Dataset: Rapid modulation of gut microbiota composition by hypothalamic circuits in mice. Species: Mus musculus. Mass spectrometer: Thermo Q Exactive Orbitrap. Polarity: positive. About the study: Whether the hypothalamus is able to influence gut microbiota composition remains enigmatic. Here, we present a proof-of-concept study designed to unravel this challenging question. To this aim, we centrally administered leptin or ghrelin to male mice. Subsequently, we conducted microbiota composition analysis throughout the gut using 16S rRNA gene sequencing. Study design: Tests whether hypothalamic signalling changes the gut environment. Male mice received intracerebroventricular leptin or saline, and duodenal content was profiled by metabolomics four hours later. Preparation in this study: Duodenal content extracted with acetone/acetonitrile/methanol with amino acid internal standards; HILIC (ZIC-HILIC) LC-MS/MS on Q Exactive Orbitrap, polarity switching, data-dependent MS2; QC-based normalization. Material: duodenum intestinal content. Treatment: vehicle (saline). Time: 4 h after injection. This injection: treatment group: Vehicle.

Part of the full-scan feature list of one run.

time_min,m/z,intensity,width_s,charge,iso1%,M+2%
15.75,174.124,6.7e4,170,-,-,-
15.75,378.311,5.3e4,170,-,-,-
15.75,218.150,5.0e4,112,-,-,-
15.75,99.042,4.2e4,87,-,-,-
15.75,142.948,3.9e4,26,-,-,-
15.80,255.145,1.4e6,13,1,13,-
15.80,324.228,1.4e5,13,-,-,-
15.80,416.261,1.3e5,16,-,-,-
15.86,388.255,2.3e5,16,-,-,-
15.86,342.177,1.0e5,13,-,-,-
15.86,371.240,7.5e4,22,-,-,-
15.91,120.065,1.8e6,29,-,-,-
15.91,347.229,1.6e6,16,1,16,-
15.91,271.152,3.4e5,13,-,-,-
15.91,132.098,8.9e4,32,-,-,-
15.91,492.241,8.6e4,38,2,68,-
15.91,132.097,8.1e4,42,-,-,-
15.91,414.270,7.7e4,32,-,-,-
15.91,199.975,4.2e4,48,-,-,-
15.91,168.113,4.2e4,22,-,-,-
15.91,158.964,3.7e4,16,-,-,-
15.96,192.075,5.8e4,32,-,-,-
15.96,97.064,5.2e4,35,-,-,-
16.02,345.224,1.7e5,16,-,-,-
16.02,114.091,1.2e5,16,-,-,-
16.07,324.166,1.5e5,19,-,-,-
16.07,401.160,1.2e5,13,-,-,-
16.12,157.074,7.3e5,16,-,-,-
16.12,294.217,5.2e5,16,-,-,-
16.12,93.045,1.8e5,19,-,-,-
16.12,156.128,1.3e5,13,-,-,-
16.12,82.052,1.2e5,16,-,-,-
16.12,205.119,5.7e4,19,-,-,-
16.18,164.085,1.1e6,13,-,-,-
16.18,187.070,6.2e5,16,-,-,-
16.18,84.057,5.2e5,269,1,6,-
16.18,311.146,5.2e5,13,-,-,-
16.18,306.159,3.8e5,16,-,-,-
16.18,164.091,3.7e5,16,-,-,-
16.18,320.157,3.3e5,13,-,-,-
